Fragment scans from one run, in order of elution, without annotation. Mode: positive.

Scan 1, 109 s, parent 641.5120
266.9941:59 273.9354:95 288.9312:73 360.9379:55 413.9911:80 431.8108:89 450.9872:55 486.7552:55 539.7391:55 562.0108:93 578.4036:84 602.0156:100 617.9467:73 641.5074:80

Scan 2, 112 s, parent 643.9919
295.0019:23 332.7952:35 335.1783:24 357.0462:25 373.9649:24 407.8930:19 436.9553:26 519.0040:27 582.0314:25 602.0219:58 604.0309:24 630.9913:28 641.0079:100 641.5025:32

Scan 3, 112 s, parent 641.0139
186.9739:24 220.9040:24 230.9215:26 240.1572:29 246.9214:39 333.0901:23 339.2268:29 423.9416:26 519.0107:33 540.0265:27 542.0157:37 543.9351:37 602.0204:100 617.9726:35

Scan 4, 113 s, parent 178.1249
91.0525:35 101.1285:6 105.0662:7 118.0745:6 119.0481:23 155.0235:7 178.1234:100

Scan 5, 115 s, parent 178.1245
91.0550:5 119.0472:10 120.0485:7 128.9475:5 131.0017:5 132.0117:4 132.9588:5 141.9905:5 152.0629:10 159.0046:5 161.0585:5 178.1212:100

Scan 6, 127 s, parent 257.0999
89.0614:7 177.1150:5 196.9525:9 217.8891:5 235.0281:4 239.0907:7 239.1567:5 257.0992:100

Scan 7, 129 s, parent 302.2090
89.0600:43 90.0608:5 133.0850:28 134.0921:8 151.0982:3 177.1112:19 178.1149:4 195.1241:3 221.1380:4 240.1463:2 262.0412:2 283.1757:100 284.1775:20 285.1786:7

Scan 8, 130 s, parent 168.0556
84.9607:24 102.9713:8 114.9704:5 119.0376:9 125.9676:7 125.9869:11 126.0379:8 139.0539:15 153.0450:7 161.9659:7 168.0540:100

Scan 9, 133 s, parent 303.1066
107.0725:10 148.9666:10 149.1320:8 167.0433:8 194.0088:10 197.0977:8 221.0061:9 230.8658:8 236.9057:10 236.9933:10 249.0807:9 253.0573:9 301.2521:11 303.1057:100

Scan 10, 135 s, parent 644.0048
84.0796:11 188.9998:7 243.9640:8 328.0041:7 358.8574:7 408.8975:7 430.1259:9 492.8717:8 537.2593:11 551.0440:8 585.2787:9 602.0264:18 640.9677:7 644.0099:100

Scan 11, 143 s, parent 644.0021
185.9482:57 246.9230:54 397.9679:44 402.0307:67 409.1992:43 436.0261:44 450.0288:44 525.2719:54 563.0029:50 576.0854:61 582.0405:63 602.0205:91 638.9689:48 641.0096:100

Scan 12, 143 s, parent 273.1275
84.0824:8 151.1008:10 184.0151:14 186.9256:6 190.9065:5 209.0558:6 227.0125:10 227.2216:5 234.9962:7 260.1306:7 273.1294:100

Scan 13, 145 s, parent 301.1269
83.0531:5 177.0039:4 202.9615:3 209.1152:5 213.0265:5 213.1762:5 214.1158:5 219.1000:3 231.0981:5 241.1108:4 263.2263:3 277.9709:5 299.1359:6 301.1262:100

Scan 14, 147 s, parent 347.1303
82.9806:8 83.0583:9 143.0696:7 196.0528:6 203.1556:7 207.0952:6 208.9470:5 211.0292:6 214.9584:9 244.1095:15 271.1062:8 276.0715:9 345.1606:6 347.1325:100

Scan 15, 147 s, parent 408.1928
147.0771:6 189.0538:6 195.1188:5 249.8016:6 266.1172:6 297.3594:7 305.1572:10 319.1317:12 324.9531:8 331.1803:7 338.1904:7 349.2061:6 363.1632:15 408.1944:100

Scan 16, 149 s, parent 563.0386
156.0119:3 271.0310:7 293.0125:100 293.0981:9 294.0143:20 294.1069:2 295.0114:10 297.1482:2 311.0257:4 326.9818:2 345.0008:2 348.9808:2 481.2660:6

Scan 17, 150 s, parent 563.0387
272.0258:2 293.0139:100 293.0977:12 294.0178:11 295.0147:11 296.0133:2 297.1926:4 308.9903:3 311.0211:5 432.8362:2 470.9234:2 481.2594:5 550.1710:2

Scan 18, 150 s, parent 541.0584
156.0111:35 157.0170:3 271.0316:100 272.0352:17 273.0316:9

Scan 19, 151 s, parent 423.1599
163.0164:6 207.0586:11 210.9355:6 233.1030:6 251.0949:10 305.1489:8 331.9867:7 363.1568:14 365.1571:6 391.0232:9 398.8577:6 421.0719:7 421.1694:71 423.1598:100

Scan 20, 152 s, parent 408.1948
182.0895:4 220.9404:5 244.9288:5 265.1372:5 305.1584:4 324.8509:5 341.2112:4 349.1819:59 350.1839:19 360.2495:4 378.2255:4 383.0070:4 391.1263:5 408.1931:100

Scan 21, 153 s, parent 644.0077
263.0574:7 268.9251:7 275.0493:8 332.1718:6 413.9435:6 454.2106:7 469.1267:6 481.9814:6 496.0771:9 602.0221:8 641.0073:23 641.2382:11 641.4991:16 644.0133:100

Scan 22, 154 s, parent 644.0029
154.0528:9 174.9829:7 453.4500:8 461.0211:8 577.7918:9 582.8488:8 602.0090:7 631.1760:7 635.0197:9 640.9651:8 641.0141:12 641.2614:13 642.2154:7 644.0113:100

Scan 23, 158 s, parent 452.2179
261.1249:3 393.2082:58 394.2130:12 452.2178:100

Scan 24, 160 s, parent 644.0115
204.9034:10 394.4053:9 467.0780:9 467.2487:11 513.1344:10 564.3632:12 601.4642:10 602.0247:21 640.9886:33 641.5017:12 641.5477:13 642.0359:11 642.2388:10 644.0062:100

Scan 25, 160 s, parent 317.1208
117.0187:4 117.0734:9 153.8970:6 181.1631:9 185.1269:8 205.1955:5 231.0638:6 233.0643:4 249.1230:11 250.0476:6 276.0862:7 283.0341:5 297.0357:5 317.1184:100

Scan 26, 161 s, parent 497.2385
214.9887:3 229.1998:3 296.1180:3 305.1522:3 393.2167:4 407.4319:2 432.2500:3 437.1314:3 451.2204:3 455.9950:3 494.1761:4 494.7874:4 495.2405:100 497.2383:58

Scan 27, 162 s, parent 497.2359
495.2395:99 497.2358:100

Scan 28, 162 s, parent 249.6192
145.0164:27 145.0715:11 161.0683:64 163.0331:20 174.0730:36 189.0434:31 193.0625:11 193.9112:13 205.0929:56 207.0563:45 218.0969:11 227.1024:100 230.0606:12 233.0738:23

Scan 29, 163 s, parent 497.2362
437.2352:9 438.2389:2 495.2416:100 497.2377:40

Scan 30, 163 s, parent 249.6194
148.0563:17 161.0690:27 174.0723:16 184.0839:9 187.0220:10 196.0881:9 205.0932:47 207.0480:21 217.0623:9 225.0652:10 227.1073:100 233.0491:11 233.0713:15 247.0455:10

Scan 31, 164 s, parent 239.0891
117.0680:8 134.0590:7 156.1079:6 170.9696:9 171.0781:6 173.0657:4 177.1302:5 203.8790:7 214.8347:6 222.1080:4 226.9380:7 239.0904:100

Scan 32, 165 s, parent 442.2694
107.0477:8 117.0522:8 145.0482:9 175.0360:7 205.1358:14 206.1184:46 249.1549:7 276.2098:11 277.1867:12 294.2116:13 351.8399:9 425.2379:22 431.8518:7 442.2747:100

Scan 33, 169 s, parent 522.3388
87.0432:3 89.0600:55 90.0633:5 133.0858:53 134.0903:3 177.1122:27 221.1365:6 353.2177:3 459.2779:3 503.3071:100 504.3089:25 505.3177:5 520.3334:94 522.3380:7

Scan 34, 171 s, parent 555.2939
103.0359:8 216.8802:8 221.0522:12 234.9940:12 239.0352:9 276.9846:9 326.9164:8 419.0684:13 437.2302:14 451.1066:9 494.2381:9 509.1168:14 553.2499:100 555.3013:92

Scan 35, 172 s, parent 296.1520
105.0476:7 115.0525:5 119.0376:6 133.0846:5 136.0585:9 138.0321:5 151.0974:4 160.0477:9 168.9233:5 171.1366:5 199.0891:6 219.0792:6 266.1204:11 296.1514:100

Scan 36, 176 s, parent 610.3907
89.0602:30 131.0700:3 133.0857:29 177.1124:15 221.1389:2 265.1675:3 591.3576:41 592.3615:11 593.3630:3 608.3860:100 610.3959:7

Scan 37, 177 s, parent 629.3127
142.9382:2 275.1399:2 315.6566:2 394.0381:2 463.2591:2 498.2633:2 524.0402:2 525.2847:2 585.3041:3 627.0979:2 627.1679:2 627.2242:3 627.3219:49 629.3132:100

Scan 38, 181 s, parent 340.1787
87.0435:2 89.0594:2 133.0879:2 161.8831:1 163.0776:1 177.1158:1 195.1306:2 210.1185:1 250.0955:1 317.1221:1 320.9085:1 329.6856:1 337.6677:2 340.1783:100

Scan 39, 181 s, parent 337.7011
89.0600:36 133.0885:41 144.0790:40 166.0885:100 188.1037:92 189.0431:21 196.0878:29 210.1157:35 218.1023:18 227.1060:17 233.0683:28 277.0967:31 315.1563:45 329.1831:41

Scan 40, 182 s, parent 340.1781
120.0408:2 133.0902:3 144.0815:1 145.0165:2 174.9885:2 175.0931:2 177.0775:2 186.9201:2 189.0457:2 221.1062:2 295.1833:2 337.6743:2 338.1769:4 340.1785:100

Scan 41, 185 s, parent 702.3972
699.4480:2 702.3974:100

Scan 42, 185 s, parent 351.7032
87.0447:12 89.0607:100 123.1195:7 133.0846:52 144.0777:67 166.0888:43 175.0977:9 177.1116:36 179.1175:9 188.1035:52 199.1266:7 210.1134:15 221.1402:8 265.1649:10

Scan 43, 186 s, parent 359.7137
89.0604:100 133.0850:80 144.0777:67 166.0911:48 177.1123:23 188.1039:40 196.0857:13 199.1251:12 210.1149:34 221.1408:11 232.1308:30 337.1714:10 340.2092:11 351.2018:51

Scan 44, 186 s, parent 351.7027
89.0607:100 102.0652:13 133.0849:53 144.0769:49 155.9702:13 166.0891:63 177.0660:12 177.1140:47 178.1155:12 184.9809:12 188.1044:33 217.1013:12 232.1294:14 266.1624:17

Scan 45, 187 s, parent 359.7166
89.0610:100 133.0864:54 144.0742:41 166.0921:60 177.1117:24 188.1065:29 210.1222:18 227.1021:20 232.1265:30 239.1173:14 240.1106:27 277.0961:14 351.2061:30 351.7034:35

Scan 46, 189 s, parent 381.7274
89.0602:100 133.0856:74 144.0774:21 166.0921:52 177.1127:15 188.1034:61 210.1176:16 221.1452:15 232.1313:17 254.1456:15 351.2005:9 362.2285:16 373.2101:44 373.7104:11

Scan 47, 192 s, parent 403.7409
89.0609:100 133.0864:55 144.0744:23 166.0913:53 177.1142:21 188.1044:37 199.1282:12 210.1133:21 221.1381:16 232.1292:18 384.2390:11 384.7392:13 395.2298:47 395.7361:9

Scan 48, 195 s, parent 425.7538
89.0598:100 133.0855:93 144.0786:21 166.0890:44 177.1124:30 188.1023:14 210.1180:24 232.1370:13 277.0949:12 403.2049:12 406.2561:17 406.7553:13 414.7576:12 417.2372:49

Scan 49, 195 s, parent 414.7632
89.0589:100 102.0647:14 133.0858:70 144.0788:18 146.0941:12 177.1125:46 178.1157:11 188.1052:15 199.1258:34 210.1154:22 221.1383:33 232.1329:12 243.1502:13 406.2553:11

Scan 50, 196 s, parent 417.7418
89.0592:100 102.0663:12 122.0641:8 133.0874:90 134.0917:10 166.0900:34 177.1139:37 188.1035:17 210.0922:9 210.1161:19 221.1598:9 232.1345:9 276.1574:8 288.1452:9

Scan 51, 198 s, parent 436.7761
80.0555:10 89.0600:100 124.0814:14 133.0871:69 144.0771:19 155.0967:15 166.0906:17 177.1127:49 188.1018:22 199.1248:18 210.1131:11 221.1415:13 428.2627:15 435.2187:43

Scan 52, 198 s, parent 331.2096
81.0713:2 115.0611:2 153.0934:1 166.9405:2 235.1666:1 243.0462:1 252.0690:2 262.9600:2 273.0032:1 275.2030:2 303.0273:1 309.0133:1 329.1935:14 331.2087:100

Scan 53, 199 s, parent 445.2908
89.0605:54 133.0855:100 144.0741:34 166.0894:36 177.1130:53 188.1066:23 199.1294:25 210.1159:23 221.1429:40 428.7690:24 439.2568:58 439.7499:25 439.7861:28 443.2368:25

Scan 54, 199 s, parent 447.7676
89.0594:100 133.0854:54 144.0764:13 166.0917:31 177.1120:45 188.1045:19 210.1153:18 221.1403:21 232.1280:22 254.1468:12 395.2298:12 428.2480:16 439.2528:33 440.2509:13

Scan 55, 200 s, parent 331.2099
121.1018:2 131.0874:3 133.0527:3 154.0657:2 161.0104:2 169.0213:2 209.1143:2 213.1041:2 258.0045:2 329.1918:21 331.2065:100

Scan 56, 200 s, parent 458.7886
89.0593:100 124.0819:15 133.0874:69 144.0790:8 155.1004:23 166.0896:22 175.0991:8 177.1107:28 178.1189:8 221.1373:20 265.1607:9 450.2833:10 450.7723:11 457.2363:41

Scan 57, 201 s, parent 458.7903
87.0468:12 89.0601:56 124.0789:13 133.0857:100 144.0772:11 155.1002:16 166.0896:28 177.1140:43 188.1006:15 199.1251:21 210.1154:15 221.1409:25 283.1773:12 450.2776:13

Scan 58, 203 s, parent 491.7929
89.0603:100 133.0850:57 144.0766:27 155.0957:21 166.0893:43 177.1114:58 188.1024:25 210.1136:20 221.1398:29 232.1302:40 276.1531:20 472.2890:22 483.2817:49 483.7862:27

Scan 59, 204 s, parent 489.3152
89.0587:100 133.0850:33 144.0753:29 155.0990:15 177.1104:47 188.1030:21 221.1387:27 243.1552:20 265.1705:12 276.1594:15 480.8009:45 481.3101:29 483.2341:14 483.2833:29

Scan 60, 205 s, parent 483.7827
80.0563:16 87.0463:14 89.0599:53 90.0621:13 102.0704:11 133.0850:100 166.0947:18 168.1144:11 177.1118:56 188.1061:23 232.1327:22 265.1738:14 327.2127:14 403.3100:12

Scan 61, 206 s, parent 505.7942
89.0599:100 133.0851:76 144.0780:16 155.0998:10 166.0917:20 177.1101:30 188.1023:34 199.1248:14 210.1181:14 221.1399:19 232.1326:14 254.1480:18 265.1631:8 309.1892:11

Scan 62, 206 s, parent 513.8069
89.0594:100 133.0854:73 166.0909:24 177.1101:38 188.1025:24 210.1165:36 221.1389:19 232.1307:22 254.1432:27 502.8162:21 505.2915:52 505.7953:24 511.3424:14 513.8070:29

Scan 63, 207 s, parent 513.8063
89.0596:77 133.0878:100 144.0765:56 166.0906:25 177.1126:65 188.1035:82 210.1141:28 221.1388:30 232.1299:19 265.1712:22 502.8168:31 505.2979:55 505.8076:34 513.8094:34

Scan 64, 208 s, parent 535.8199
89.0604:93 133.0870:100 144.0791:16 177.1125:47 188.1033:15 221.1424:26 254.1447:27 276.1556:22 516.3201:16 524.8300:25 525.3350:22 527.3082:77 527.8129:29 535.8165:57

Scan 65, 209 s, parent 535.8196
89.0594:92 133.0856:100 177.1122:53 210.1174:49 221.1394:23 232.1275:33 265.1586:16 524.8319:54 525.3298:19 527.3054:66 527.8081:57 533.8450:21 534.2736:18 535.8135:43

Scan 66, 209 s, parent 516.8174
80.0539:24 89.0605:81 117.0894:11 124.0803:16 131.0694:18 133.0857:100 155.1006:49 164.1113:14 177.1124:82 199.1268:23 221.1429:41 243.1486:13 265.1644:19 353.2189:10

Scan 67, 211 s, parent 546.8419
89.0612:100 102.0672:13 103.0370:10 133.0870:80 166.0897:45 177.1161:68 232.1298:27 276.1565:14 294.1730:15 308.1942:12 309.1959:12 353.2212:10 545.2804:21 546.8399:18

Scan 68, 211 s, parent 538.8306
87.0457:8 89.0625:53 102.0687:25 117.0911:8 124.0818:12 133.0855:100 134.0916:9 146.0978:8 177.1140:28 199.1257:28 221.1405:15 243.1539:16 261.1972:10 513.1937:8

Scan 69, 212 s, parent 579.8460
89.0592:69 133.0858:81 166.0918:24 177.1114:60 188.1063:23 232.1292:26 568.8557:25 569.3566:27 571.3345:71 571.8349:44 572.3390:17 577.3655:29 577.8732:18 579.8467:100

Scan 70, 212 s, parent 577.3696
89.0599:78 133.0859:100 155.0989:14 177.1118:84 188.1031:23 210.1223:15 221.1438:19 232.1342:13 568.8584:32 569.3533:36 571.3365:35 571.8240:14 574.2350:13 575.2799:15

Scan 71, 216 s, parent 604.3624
89.0603:51 117.0936:13 133.0869:96 155.0978:22 175.0978:13 177.1121:100 199.1263:23 221.1387:39 243.1508:30 309.1967:19 593.3427:13 593.8580:16 601.8611:41 602.3634:32

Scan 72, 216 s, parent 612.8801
89.0596:94 90.0634:13 133.0855:100 134.0911:15 144.0780:17 155.0994:14 166.0961:18 177.1121:49 221.1362:21 232.1244:20 243.1488:11 265.1662:16 610.3400:13 611.3272:51

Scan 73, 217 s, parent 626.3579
89.0591:10 133.0872:9 177.1129:10 221.1393:4 245.9355:4 246.9208:6 247.9313:5 274.9362:4 331.9561:5 541.0049:6 622.0252:4 623.0314:100 624.0314:37 626.3488:11

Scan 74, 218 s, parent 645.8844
89.0595:53 133.0858:46 144.0735:23 155.0999:16 177.1126:71 188.1063:14 221.1378:17 265.1663:20 634.8942:25 635.3961:22 643.4070:39 643.9160:51 644.0056:35 645.8788:100

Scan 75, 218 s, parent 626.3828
89.0608:9 133.0854:15 177.1124:8 199.1264:3 221.1372:6 246.9192:3 247.9337:5 265.1626:3 541.0101:6 559.0202:4 622.0253:5 623.0309:100 624.0350:29 624.3796:4

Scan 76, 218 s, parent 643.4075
89.0606:91 133.0868:60 155.0985:20 166.0920:41 177.1130:69 188.1037:28 265.1622:20 276.1712:19 602.0281:26 635.3971:30 637.3667:100 637.8767:36 641.0056:32 643.4019:84

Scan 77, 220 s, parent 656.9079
87.0453:15 89.0606:41 131.0819:16 133.0860:100 177.1135:58 210.1148:20 221.1396:43 265.1630:28 291.1419:15 317.7014:20 422.0021:17 648.3967:19 653.3785:26 655.3494:53

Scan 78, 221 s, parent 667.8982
89.0600:39 133.0853:100 144.0787:13 155.1009:13 166.0901:14 177.1171:13 221.1383:43 276.1498:15 656.9102:14 659.3859:28 659.8937:16 665.4142:28 665.9206:29 667.8993:36

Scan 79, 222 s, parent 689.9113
89.0598:50 133.0855:67 144.0772:37 177.1092:36 221.1358:15 254.1452:17 327.2072:12 415.2633:13 430.9590:15 624.0607:12 681.4001:27 687.4243:26 687.9507:21 689.9128:100

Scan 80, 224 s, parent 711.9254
87.0437:31 89.0606:98 133.0848:25 166.0924:35 175.0986:28 177.1106:34 199.1375:29 265.1638:24 700.9207:55 701.4422:41 703.9137:29 709.4437:100 709.9569:43 711.9224:73

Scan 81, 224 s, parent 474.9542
80.0560:16 87.0406:18 89.0606:72 102.0708:18 124.0810:52 133.0858:100 144.0794:22 146.0971:25 155.0998:31 175.1022:16 177.1126:77 208.1341:15 219.1212:12 221.1387:18

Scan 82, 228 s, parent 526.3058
89.0588:91 133.0845:100 144.0777:34 166.0888:26 177.1151:59 188.1056:38 199.1309:24 215.1282:36 221.1413:21 232.1282:34 243.1569:16 279.8164:22 449.2667:18 508.3051:16

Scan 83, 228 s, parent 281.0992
85.0299:6 96.0833:6 97.0643:12 181.1059:8 185.0443:5 195.0620:11 199.1096:6 221.0727:26 239.0829:5 239.9778:7 264.0300:5 268.1115:6 277.0298:4 281.1013:100

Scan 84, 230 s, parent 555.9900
89.0609:73 133.0850:67 166.0919:29 177.1149:56 188.1039:29 215.1276:100 221.1263:15 232.1340:19 233.0655:17 259.1524:17 303.1834:16 549.9905:27 550.6447:19 555.9863:28

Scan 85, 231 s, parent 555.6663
89.0609:100 133.0863:78 144.0774:13 146.0920:17 155.0964:19 166.0910:21 177.1134:39 199.1238:24 210.1190:19 215.1311:19 221.1357:21 232.1294:16 243.1542:16 309.1908:20

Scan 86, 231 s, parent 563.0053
89.0607:90 133.0843:100 144.0791:38 175.0937:20 177.1134:39 188.0982:23 199.1251:30 210.1185:27 221.1386:24 235.7894:27 243.1517:29 254.1411:25 265.1646:31 301.8376:23

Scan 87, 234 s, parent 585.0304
89.0607:100 133.0837:37 144.0808:14 166.0946:12 177.1117:43 182.9679:12 188.1053:13 199.1281:17 215.1282:27 221.1379:22 243.1606:12 309.1989:18 319.8782:14 558.0255:15

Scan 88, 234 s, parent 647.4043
89.0592:6 177.1137:7 197.1171:7 215.1276:100 216.1312:9 241.1471:11 259.1545:13 303.1784:27 347.2089:16 611.3175:7 629.3812:12 630.3831:9 643.9935:14 647.4037:18

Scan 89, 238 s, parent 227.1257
90.9770:6 107.0876:14 125.0923:6 131.9736:8 136.9290:6 147.0389:5 181.9502:7 184.9696:7 191.1407:5 200.0878:8 209.1545:5 209.9297:6 218.8670:5 227.1256:100

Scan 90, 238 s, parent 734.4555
117.0731:11 133.0856:15 215.1264:100 221.1435:9 259.1515:9 303.1867:15 347.2047:8 451.3871:8 551.3058:8 612.3973:8 616.8491:7 717.4267:8 718.4318:10 734.4601:95

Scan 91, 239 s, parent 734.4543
89.0632:10 133.0846:12 175.0972:8 199.1180:9 215.1284:100 216.1324:9 259.1538:15 303.1856:16 305.1860:8 313.1602:8 548.2337:9 717.4201:11 732.4333:9 734.4599:100

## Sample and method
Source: Homo sapiens
Mass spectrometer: maXis
Study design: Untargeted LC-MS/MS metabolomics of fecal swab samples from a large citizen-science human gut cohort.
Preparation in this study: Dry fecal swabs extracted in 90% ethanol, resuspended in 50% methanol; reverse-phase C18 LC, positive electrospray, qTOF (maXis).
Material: feces
Extract: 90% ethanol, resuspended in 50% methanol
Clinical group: unhealthy (not otherwise specified)
Title: AmericanGut3K dataset
MassIVE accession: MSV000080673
